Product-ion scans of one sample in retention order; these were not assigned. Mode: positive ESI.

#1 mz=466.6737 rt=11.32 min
68.8952,0.04
95.1073,0.04
125.1082,0.03
165.1753,0.03
274.8020,0.03
363.7516,0.04
421.5004,0.04
464.3819,0.04
464.6599,0.04
466.6731,1.00

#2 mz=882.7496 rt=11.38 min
212.1811,0.39
305.9822,0.38
307.0833,0.44
381.1476,0.44
510.5944,0.42
511.2909,0.39
579.5214,0.41
647.4357,0.37
879.7323,0.57
882.7500,1.00

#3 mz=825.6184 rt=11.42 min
184.0722,0.65
264.2698,0.58
295.1153,0.37
334.1676,1.00
352.1757,0.99
374.1604,0.39
464.3070,0.32
630.6185,0.59
631.6246,0.30
648.6324,0.52

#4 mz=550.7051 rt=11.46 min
81.0771,0.08
137.1527,0.09
189.1560,0.09
266.3196,0.12
282.3539,0.13
499.5561,0.08
508.6101,0.08
534.6308,0.21
535.6301,0.14
550.7049,1.00

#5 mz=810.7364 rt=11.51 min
86.1096,0.12
147.0055,0.10
184.1040,1.00
522.6874,0.11
602.6956,0.08
627.6402,0.08
750.7118,0.12
751.6520,0.11
808.7255,0.08
810.7388,0.19

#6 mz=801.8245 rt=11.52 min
164.0478,0.06
184.1055,1.00
268.3143,0.06
522.6879,0.25
523.6826,0.15
524.6677,0.08
537.6703,0.06
661.7157,0.08
662.7468,0.07
801.8219,0.06

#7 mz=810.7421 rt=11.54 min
101.0901,0.10
135.1051,0.11
147.0092,0.13
184.1054,1.00
334.2208,0.23
522.6564,0.15
627.6330,0.10
628.6377,0.21
751.6562,0.12
810.7407,0.26

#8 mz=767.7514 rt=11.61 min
164.0396,0.31
184.1043,0.96
269.1493,0.68
307.1378,0.67
308.2033,1.00
325.1499,0.32
381.2216,0.28
623.6131,0.27
627.6494,0.32
765.7088,0.27

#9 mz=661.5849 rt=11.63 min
124.1087,0.42
157.1313,0.16
225.1093,0.15
252.3106,0.21
264.3168,0.70
282.3321,0.23
521.5523,0.18
549.4376,0.20
659.7371,0.21
661.5846,1.00

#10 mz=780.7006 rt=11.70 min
86.1111,0.16
143.1135,0.11
147.0086,0.17
184.1082,1.00
185.1100,0.23
341.3640,0.16
523.7092,0.12
597.5997,0.46
722.6120,0.15
780.6966,0.42

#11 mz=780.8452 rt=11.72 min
147.0346,0.15
184.1415,1.00
308.2646,0.13
510.7490,0.10
522.7928,0.14
597.7040,0.12
642.8333,0.12
721.7434,0.11
776.8289,0.12
780.8459,0.24

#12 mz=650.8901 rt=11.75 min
190.1940,0.42
192.2091,0.31
225.1636,0.43
262.2039,1.00
264.2231,0.52
280.2224,0.31
537.7782,0.37
632.8832,0.51
647.8809,0.39
648.9792,0.43

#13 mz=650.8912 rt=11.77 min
107.0847,0.24
190.1951,0.24
192.2090,0.33
262.2074,0.58
264.2228,1.00
265.2243,0.20
280.2192,0.37
282.2379,0.37
536.7822,0.23
632.8701,0.33

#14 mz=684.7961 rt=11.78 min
76.0169,0.13
197.1534,0.20
207.1425,0.28
225.1610,1.00
226.1649,0.40
243.1764,0.24
337.3208,0.16
355.3479,0.47
496.4619,0.14
547.6811,0.15

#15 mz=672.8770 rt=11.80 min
98.0986,0.16
124.1382,0.16
132.0637,0.15
133.1421,0.15
387.2911,0.15
522.7966,0.19
571.5474,0.17
658.8115,0.16
670.8077,0.15
672.8810,1.00

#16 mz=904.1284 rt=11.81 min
284.0520,0.44
453.6733,0.32
522.6902,1.00
523.7085,0.34
536.6694,0.33
600.6085,0.48
603.6554,0.49
605.0786,0.28
605.6690,0.36
884.8860,0.28

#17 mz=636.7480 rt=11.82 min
101.0879,0.14
207.1029,0.17
225.1163,0.60
226.1172,0.16
243.1290,0.12
252.3109,0.12
264.1754,0.11
264.3170,1.00
265.3253,0.14
282.3307,0.11

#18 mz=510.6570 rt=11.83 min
95.1203,0.05
101.0881,0.04
102.1101,0.11
172.1488,0.05
219.2534,0.06
285.3452,0.04
475.5359,0.04
508.4212,0.04
508.6749,1.00
510.6589,0.90

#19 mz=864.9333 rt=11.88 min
184.1212,0.16
320.2430,0.23
454.0263,0.15
522.7124,0.19
536.7243,0.16
538.3180,0.14
545.6541,0.15
590.6843,0.14
605.7147,0.19
864.9378,1.00

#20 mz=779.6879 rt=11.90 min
146.9975,0.30
184.0909,1.00
185.0948,0.35
320.1791,0.39
321.1899,0.19
522.6364,0.17
523.6500,0.14
597.5430,0.20
721.5392,0.15
722.5441,0.15

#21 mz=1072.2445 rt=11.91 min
243.1981,0.04
522.6421,0.06
523.6386,0.05
536.6260,1.00
537.6268,0.55
538.6324,0.16
661.5324,0.05
882.8333,0.05
907.8504,0.06
1068.8612,0.06

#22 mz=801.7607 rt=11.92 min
104.1170,0.06
184.0901,1.00
184.1168,0.08
185.0916,0.09
265.2959,0.07
522.6447,0.17
523.6512,0.06
536.6309,0.12
659.6699,0.06
661.6776,0.06

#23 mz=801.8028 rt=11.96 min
164.0313,0.06
184.1009,1.00
253.1835,0.05
264.3036,0.06
266.2379,0.05
389.3156,0.05
522.6751,0.13
661.7101,0.14
672.7589,0.06
799.5996,0.09

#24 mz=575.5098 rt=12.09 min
95.1043,0.03
148.1057,0.04
261.2606,0.04
351.2269,0.07
463.3679,0.11
464.3747,0.13
531.5245,0.03
536.6501,0.04
573.5577,0.04
575.5103,1.00

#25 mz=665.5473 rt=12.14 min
202.1223,0.21
204.1385,0.51
232.1351,0.22
248.1279,0.20
264.2675,0.31
276.1230,1.00
280.2571,0.22
294.1361,0.54
647.6512,0.17
662.4534,0.19

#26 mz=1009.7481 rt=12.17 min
563.3123,1.00
564.3152,0.52
619.3788,0.69
620.3811,0.34
675.4515,0.31
676.4562,0.19
729.3960,0.53
730.4025,0.25
731.5223,0.46
732.5189,0.42

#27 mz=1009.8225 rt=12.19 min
415.2590,0.17
563.3488,1.00
564.3533,0.36
619.4277,0.54
620.4207,0.32
675.4944,0.47
676.5056,0.18
729.4523,0.32
730.4536,0.22
731.5705,0.25

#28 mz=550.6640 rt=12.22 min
109.0710,0.19
181.0605,0.50
199.0703,0.18
226.2699,0.18
252.2839,0.26
264.2874,1.00
282.3378,0.20
508.5806,0.16
510.5896,0.16
550.6641,0.66

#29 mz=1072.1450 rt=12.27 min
81.0270,0.10
226.0417,0.09
231.1329,0.09
356.0691,0.09
371.1028,0.10
522.5964,0.13
536.5762,1.00
536.7239,0.09
537.5782,0.46
538.5842,0.11

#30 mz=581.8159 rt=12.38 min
81.0933,0.12
439.4435,0.14
492.7023,0.20
493.6994,0.17
520.7467,0.12
522.7587,0.14
536.7429,0.82
537.7458,1.00
538.7496,0.24
579.8395,0.16

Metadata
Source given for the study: Pseudomonas aeruginosa group
Instrument: maXis
Sample: setting: pH 8.5; material: sputum culture in artificial CF medium
Study: WinCF pH Experiments
